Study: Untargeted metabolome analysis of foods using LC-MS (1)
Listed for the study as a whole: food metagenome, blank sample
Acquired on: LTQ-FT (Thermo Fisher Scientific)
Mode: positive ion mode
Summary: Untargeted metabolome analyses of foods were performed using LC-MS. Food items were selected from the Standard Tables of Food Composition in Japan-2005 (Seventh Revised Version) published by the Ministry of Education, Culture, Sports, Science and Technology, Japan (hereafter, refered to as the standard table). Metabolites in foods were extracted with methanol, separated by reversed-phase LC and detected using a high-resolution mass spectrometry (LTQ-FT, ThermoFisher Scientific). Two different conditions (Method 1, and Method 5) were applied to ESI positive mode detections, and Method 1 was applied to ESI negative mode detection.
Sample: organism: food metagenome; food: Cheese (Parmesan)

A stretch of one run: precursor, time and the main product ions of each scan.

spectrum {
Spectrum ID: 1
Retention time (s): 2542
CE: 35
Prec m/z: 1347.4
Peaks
453.2  0.34
617.5  0.32
911.8  0.33
919.6  0.36
1079.1  0.72
1107.6  0.33
1138.1  0.49
1143.2  0.57
1187.7  0.37
1192.5  0.31
1217.1  0.32
1226.7  0.39
1229.0  0.36
1236.1  0.65
1264.6  0.64
1270.9  0.58
1276.0  0.57
1278.6  0.50
1288.3  0.33
1300.7  0.31
1306.0  0.64
1306.8  0.64
1307.7  0.40
1308.7  0.42
1310.1  0.49
1315.0  0.42
1316.4  0.82
1318.3  0.94
1319.4  0.95
1320.8  0.72
1322.7  1.00
1326.2  0.33
1327.8  0.43
1330.8  0.32
1331.9  0.96
1332.7  0.62
}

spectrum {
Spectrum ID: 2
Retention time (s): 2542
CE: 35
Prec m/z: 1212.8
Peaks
618.3  0.19
652.7  0.26
709.0  0.18
744.7  0.23
795.3  0.28
815.5  0.23
843.8  0.34
853.9  0.24
892.7  0.24
907.3  0.22
929.1  0.25
937.8  0.40
943.5  0.20
958.4  0.33
988.7  0.27
1009.3  0.24
1044.0  0.22
1047.2  0.32
1051.0  0.23
1058.2  0.59
1081.4  0.36
1120.6  0.27
1143.0  0.19
1164.3  0.30
1173.7  0.42
1175.4  1.00
1182.0  0.72
1183.3  0.19
1184.1  0.18
1185.6  0.36
1186.6  0.74
1187.7  0.40
1193.1  0.44
1196.2  0.51
1197.5  0.24
1198.2  0.75
}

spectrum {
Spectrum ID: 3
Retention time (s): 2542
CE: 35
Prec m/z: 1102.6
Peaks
627.5  0.80
644.5  0.42
767.8  0.25
810.6  0.21
818.5  0.50
847.3  0.29
855.8  0.27
872.4  0.21
874.7  0.26
882.2  0.26
906.6  0.20
918.4  0.24
935.6  0.22
937.5  0.23
955.5  0.22
964.3  0.96
985.1  0.22
1007.0  0.40
1009.0  0.35
1025.7  0.29
1027.5  0.36
1028.7  0.23
1040.7  0.25
1042.6  1.00
1043.7  0.54
1047.7  0.44
1048.7  0.37
1059.7  0.24
1064.1  0.18
1072.3  0.22
1074.3  0.47
1078.8  0.23
1079.9  0.47
1083.0  0.30
1085.4  1.00
1089.3  0.44
}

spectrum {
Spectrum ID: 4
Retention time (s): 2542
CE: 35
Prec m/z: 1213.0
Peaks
470.4  0.15
583.2  0.14
637.4  0.14
743.9  0.21
815.7  0.19
874.3  0.17
882.6  0.13
883.5  0.15
910.3  0.15
913.2  0.16
925.4  0.13
938.7  0.15
959.6  0.13
977.0  0.23
989.2  0.14
992.6  1.00
1040.9  0.18
1047.0  0.21
1058.3  0.30
1059.4  0.23
1060.2  0.21
1084.9  0.14
1097.2  0.28
1103.8  0.18
1114.6  0.21
1115.7  0.21
1127.8  0.23
1139.2  0.19
1165.1  0.22
1175.3  0.21
1183.2  0.26
1185.3  0.55
1188.2  0.47
1194.9  0.68
1196.5  0.93
1197.7  0.13
}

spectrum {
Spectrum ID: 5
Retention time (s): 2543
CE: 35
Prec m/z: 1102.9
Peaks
524.5  0.14
644.6  0.25
815.2  0.21
815.9  0.23
827.4  0.30
866.3  0.15
874.3  0.71
930.3  0.16
955.8  0.19
977.1  0.23
982.7  0.18
1005.1  0.21
1008.0  0.19
1009.3  0.17
1036.7  0.16
1042.6  0.56
1044.7  0.18
1045.4  0.16
1047.5  0.14
1048.8  0.17
1055.5  0.16
1058.7  0.37
1065.0  0.26
1065.7  0.22
1067.5  0.32
1068.5  0.19
1071.5  0.18
1074.5  0.19
1075.7  0.21
1077.4  0.19
1078.6  0.43
1082.6  0.16
1084.4  0.39
1085.0  0.75
1086.3  1.00
1087.1  0.15
}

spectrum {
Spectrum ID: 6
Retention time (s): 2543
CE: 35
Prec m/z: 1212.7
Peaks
623.9  0.27
815.5  0.24
819.5  0.23
843.8  0.20
937.7  0.23
943.6  0.44
978.2  0.21
989.0  0.43
992.5  0.58
999.9  0.25
1015.1  0.25
1045.1  0.22
1054.4  0.20
1058.5  0.43
1059.5  0.24
1086.4  0.19
1104.6  0.26
1106.8  0.36
1114.7  0.31
1138.2  0.24
1143.8  0.29
1157.1  0.22
1160.7  0.25
1164.7  0.40
1167.9  0.42
1176.6  0.24
1178.7  1.00
1186.5  0.45
1187.5  0.42
1191.5  0.52
1192.9  0.77
1193.6  0.56
1194.6  0.48
1196.9  0.28
1197.7  0.27
1198.9  0.25
}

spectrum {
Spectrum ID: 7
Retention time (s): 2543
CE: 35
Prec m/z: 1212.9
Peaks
545.6  0.16
617.4  0.17
765.5  0.19
826.4  0.16
873.9  0.53
908.1  0.19
928.7  0.40
937.4  0.16
986.2  0.17
989.2  0.20
992.7  0.83
994.2  0.25
1051.8  0.17
1054.3  0.17
1058.1  0.23
1058.7  0.22
1061.8  0.17
1067.2  0.17
1086.7  0.35
1106.3  0.25
1107.7  0.38
1114.7  0.31
1131.7  0.21
1161.1  0.17
1163.4  0.46
1168.0  0.17
1172.4  0.21
1175.2  1.00
1179.0  0.16
1180.3  0.31
1186.7  0.33
1191.3  0.31
1193.8  0.20
1195.4  0.20
1196.2  0.23
1197.7  0.41
}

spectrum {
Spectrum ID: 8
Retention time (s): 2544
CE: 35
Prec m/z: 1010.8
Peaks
400.2  0.19
495.3  0.65
684.4  1.00
764.6  0.51
788.2  0.68
821.8  0.15
998.0  0.21
}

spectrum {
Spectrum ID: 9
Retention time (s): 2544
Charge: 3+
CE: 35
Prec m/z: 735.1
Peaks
249.2  0.03
277.1  0.05
292.3  0.03
395.2  0.03
440.3  0.03
568.1  0.03
579.1  0.02
625.4  0.03
635.7  0.04
643.3  0.27
685.6  0.02
724.0  0.05
790.1  0.17
790.7  0.12
818.6  0.40
819.2  0.32
874.1  0.15
874.7  0.08
882.6  0.14
883.3  0.07
955.9  0.04
964.4  1.00
1020.7  0.03
1844.3  0.04
1922.3  0.03
1926.9  0.03
1949.2  0.04
1962.8  0.04
1975.1  0.06
1976.7  0.02
1993.5  0.09
1995.4  0.03
1999.5  0.05
}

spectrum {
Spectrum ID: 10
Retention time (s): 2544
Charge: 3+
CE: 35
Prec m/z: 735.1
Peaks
249.3  0.04
277.1  0.05
292.2  0.03
395.3  0.02
440.1  0.02
568.4  0.07
608.4  0.03
625.3  0.05
631.6  0.03
635.5  0.04
637.3  0.06
643.3  0.26
644.6  0.03
685.1  0.02
723.6  0.03
790.2  0.33
810.0  0.02
818.8  0.82
873.7  0.04
874.4  0.19
882.8  0.24
947.0  0.04
955.9  0.06
964.3  1.00
965.3  0.03
1021.3  0.03
1935.6  0.02
1957.9  0.03
1960.8  0.05
1967.3  0.05
1968.7  0.04
1971.2  0.10
1974.3  0.06
1980.6  0.03
1984.2  0.02
1996.6  0.10
}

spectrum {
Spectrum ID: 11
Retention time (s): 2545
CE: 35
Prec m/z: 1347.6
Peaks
633.7  0.15
705.7  0.14
731.6  0.15
911.8  0.23
929.6  0.19
937.8  0.20
963.1  0.18
982.4  0.22
986.5  0.29
1004.6  0.15
1039.9  0.22
1206.0  0.17
1216.4  0.23
1229.7  0.21
1235.3  0.14
1251.8  0.23
1256.9  0.15
1263.5  0.14
1265.2  0.30
1268.3  0.22
1278.2  0.44
1278.8  0.39
1284.3  0.19
1298.7  0.62
1304.2  0.56
1306.1  0.18
1307.7  0.14
1316.6  0.70
1318.6  0.23
1319.9  0.33
1320.9  0.59
1323.2  1.00
1326.3  0.22
1331.0  0.59
1332.1  0.64
1333.1  0.46
}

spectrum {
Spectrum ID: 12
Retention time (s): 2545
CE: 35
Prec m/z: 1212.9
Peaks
583.4  0.38
600.4  0.23
758.6  0.21
810.9  0.30
912.1  0.28
928.5  0.21
958.6  0.19
959.7  0.32
963.6  0.46
989.3  0.24
989.9  0.22
993.0  0.28
1037.8  0.28
1053.6  0.28
1058.3  0.41
1082.4  0.21
1107.0  0.23
1114.6  0.26
1119.3  0.23
1131.9  0.21
1138.4  0.30
1151.9  0.45
1159.4  0.24
1162.8  0.25
1174.3  0.29
1175.6  0.88
1181.6  0.19
1183.6  0.21
1184.8  0.31
1187.1  1.00
1188.5  0.32
1190.1  0.59
1194.5  0.22
1196.1  0.34
1196.8  0.39
1198.0  0.96
}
